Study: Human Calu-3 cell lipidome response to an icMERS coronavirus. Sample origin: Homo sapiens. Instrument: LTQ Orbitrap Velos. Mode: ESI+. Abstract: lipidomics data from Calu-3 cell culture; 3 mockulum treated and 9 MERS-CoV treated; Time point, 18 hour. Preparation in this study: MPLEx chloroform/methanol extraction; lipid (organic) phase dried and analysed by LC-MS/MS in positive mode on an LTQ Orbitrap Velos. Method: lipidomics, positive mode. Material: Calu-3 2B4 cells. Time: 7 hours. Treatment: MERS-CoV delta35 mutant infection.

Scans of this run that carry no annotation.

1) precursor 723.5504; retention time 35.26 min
629.6221, 999
706.4933, 62
625.7246, 56
599.5247, 51
705.5135, 48
665.6652, 33
638.6877, 30
662.8690, 24
184.0689, 19
429.4925, 17
687.8209, 17
654.2393, 17
691.4873, 16
631.0581, 15

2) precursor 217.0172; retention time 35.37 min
157.0524, 999
198.9937, 821
173.1017, 757
155.0250, 461
176.0511, 326
158.0899, 159
115.0451, 114
200.0909, 99
175.0897, 84
161.1417, 63
129.0107, 35
155.9146, 34
189.2085, 33
117.1539, 31

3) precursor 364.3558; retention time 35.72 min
364.3519, 999
99.9989, 180
282.2786, 176
347.2980, 99
346.3153, 91
247.2443, 87
334.2849, 87
294.3229, 42
265.2353, 41
266.2422, 36
224.1740, 30
196.0777, 29
308.2947, 29
252.1326, 28

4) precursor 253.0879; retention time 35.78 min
235.1424, 999
211.0138, 550
194.9936, 491
192.9755, 360
59.0542, 266
196.1442, 258
236.2763, 214
217.1991, 102
138.1005, 91
207.1615, 80
178.1537, 77
123.0513, 74
218.2440, 68
177.0843, 66

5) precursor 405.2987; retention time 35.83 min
387.3117, 999
247.0220, 875
148.9897, 731
261.0757, 677
275.0969, 614
289.1236, 536
141.1147, 356
85.0208, 311
127.1082, 305
113.0787, 290
99.0176, 277
279.1790, 195
388.3358, 173
369.4385, 164

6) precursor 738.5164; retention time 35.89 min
184.0731, 999
185.0768, 248
186.0775, 107
738.5181, 25
124.9996, 17

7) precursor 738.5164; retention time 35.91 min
183.9505, 999
184.9545, 249
186.0033, 125
640.6246, 30
378.2703, 27
498.4480, 27
653.3948, 26
720.5625, 24
694.7365, 24
703.4728, 23
409.1595, 20
678.3126, 19
681.1174, 17
497.4828, 14

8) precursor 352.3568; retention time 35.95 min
334.2487, 999
335.3646, 832
88.1116, 632
282.2651, 421
268.2428, 352
296.2463, 342
247.1734, 329
212.1957, 312
254.2716, 290
226.2181, 246
240.2697, 214
198.1883, 211
184.1351, 195
170.1367, 183

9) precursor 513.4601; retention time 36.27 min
458.3709, 999
495.3174, 790
496.4777, 569
455.1108, 377
402.3118, 156
453.3438, 141
431.1602, 90
423.4315, 83
428.1542, 78
401.2308, 75
397.3088, 67
429.0522, 63
467.3893, 59
327.2626, 59

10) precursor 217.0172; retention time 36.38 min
157.0872, 999
173.0634, 827
199.1201, 788
155.0743, 610
176.0924, 144
158.0670, 133
115.0663, 76
147.1111, 68
133.0025, 45
199.9977, 44
135.0523, 43
129.0724, 41
161.1681, 37
114.1041, 30

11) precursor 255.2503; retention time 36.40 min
238.1627, 999
220.1581, 649
237.1424, 401
219.1437, 129
195.1014, 69
164.1730, 48
213.1411, 33
128.1385, 31
171.1447, 30
150.1199, 30
123.0734, 27
135.0578, 25
109.0464, 25
142.0751, 23

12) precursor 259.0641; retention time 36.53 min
241.1475, 999
217.1119, 348
199.1064, 309
213.0797, 259
242.1761, 251
115.1182, 168
203.2305, 160
185.0735, 155
114.0817, 145
129.0493, 133
149.1265, 126
109.0876, 106
223.2663, 92
121.0932, 85

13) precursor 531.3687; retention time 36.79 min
513.5818, 999
514.5737, 625
488.4396, 299
473.4490, 290
471.1657, 275
512.6876, 222
496.5833, 212
459.5471, 212
267.1746, 158
487.3572, 156
489.4513, 127
385.3816, 118
295.2743, 117
457.5398, 113

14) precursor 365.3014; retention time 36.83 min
347.3816, 999
319.3915, 290
281.2829, 238
267.2668, 190
239.2428, 169
253.2552, 158
225.1915, 144
211.2153, 136
295.3406, 135
197.1425, 130
309.3756, 117
207.2079, 115
263.3191, 104
151.0661, 103

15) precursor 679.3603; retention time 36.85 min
661.4950, 999
662.6486, 402
619.6418, 253
594.2470, 233
621.1730, 172
184.0263, 161
492.9548, 117
618.5143, 110
621.9998, 106
653.6314, 106
536.7830, 100
591.6604, 93
605.6263, 87
663.7883, 80

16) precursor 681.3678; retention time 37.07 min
621.3464, 999
622.3730, 498
184.1182, 121
663.6073, 105
662.5696, 82
561.7084, 67
583.4148, 64
596.0616, 64
664.5760, 62
625.4246, 55
637.7138, 37
623.3477, 36
634.3578, 31
599.6703, 26

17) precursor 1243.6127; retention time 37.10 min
622.3981, 999
623.3810, 730
621.3856, 614
509.2781, 26
433.2269, 24
510.2744, 24
565.4126, 23
567.3829, 17
624.2964, 12
566.3887, 11

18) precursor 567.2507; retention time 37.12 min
567.2532, 999
511.1909, 461
510.1881, 159
455.1281, 136
378.0947, 119
280.1169, 97
377.0905, 89
454.1244, 85
273.2116, 84
279.1140, 81
216.1461, 81
223.0513, 69
272.2097, 68
271.2052, 66

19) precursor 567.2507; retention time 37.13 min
511.2722, 999
510.3059, 378
337.2170, 76
336.2101, 70
455.2010, 49
273.2155, 41
272.2055, 39
454.2121, 39
509.2831, 38
335.2368, 37
271.2079, 36
280.1429, 32
378.1377, 24
377.1230, 21

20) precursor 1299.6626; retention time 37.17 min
1214.6338, 999
1282.0663, 725
1258.2916, 519
1277.4052, 505
1239.0314, 491
972.1585, 465
1241.8510, 455
937.9302, 432
1093.5553, 352
553.6068, 346
1256.3701, 332
693.6802, 293
1240.3405, 292
1183.8789, 285

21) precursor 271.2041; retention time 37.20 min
215.0761, 999
159.0056, 392
121.0104, 82
213.0813, 37
253.1415, 32
173.0370, 28
187.1358, 25
201.0639, 21
57.0858, 20
197.1947, 20
243.1116, 19
229.1870, 18
145.0557, 16
254.2377, 15

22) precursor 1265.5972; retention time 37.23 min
644.3929, 999
643.4228, 605
645.3541, 590

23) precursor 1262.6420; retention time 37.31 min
951.7126, 999
952.4436, 229
1202.4843, 133
950.4911, 122
625.3261, 108
1226.8152, 98
1103.7434, 67
525.3891, 47
913.6212, 46

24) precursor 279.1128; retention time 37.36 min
223.0165, 999
215.1019, 355
205.0073, 173
261.2091, 91
187.0612, 70
193.0185, 50
159.0384, 41
225.1031, 40
197.1057, 37
148.9539, 31
221.0426, 30
262.2050, 29
199.1033, 27
243.2634, 18

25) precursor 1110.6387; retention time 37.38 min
489.4557, 999
1025.2081, 813
1087.4410, 787
947.1976, 518
826.4302, 467
1026.4482, 461
632.3275, 461
805.6582, 453
490.7534, 387
734.9069, 384
1053.7939, 358
940.7701, 355
970.7408, 346
644.4425, 342

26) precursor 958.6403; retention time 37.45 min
621.3091, 999
509.1848, 935
453.1211, 286
279.1143, 236
335.1766, 208
565.2473, 208
271.2059, 175
223.0515, 150
433.1539, 76
215.1423, 60
243.1757, 33
213.1637, 33
297.1227, 30
241.1952, 23

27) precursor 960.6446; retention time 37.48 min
622.4194, 999
623.3789, 861
621.4026, 396
340.3753, 41
566.3268, 20
565.3360, 14
567.3948, 13

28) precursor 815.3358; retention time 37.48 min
184.0731, 999
195.0360, 679
116.9679, 187
185.0769, 113
345.0578, 45
170.9811, 41
334.1455, 41
178.0549, 37

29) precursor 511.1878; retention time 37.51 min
511.1904, 999
454.1256, 504
223.0518, 323
455.1284, 309
224.0552, 278
280.1176, 137
279.1142, 90
453.1222, 84
225.0575, 68
398.0628, 54
281.1198, 41
298.1278, 41
399.0654, 34
242.0657, 27

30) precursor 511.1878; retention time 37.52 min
454.2313, 999
455.1757, 435
453.2965, 191
223.0544, 119
224.0689, 102
280.1481, 82
279.1584, 53
398.1634, 48
397.1669, 21
225.0346, 20
281.1618, 19
399.1478, 19
298.1977, 15
241.0646, 13
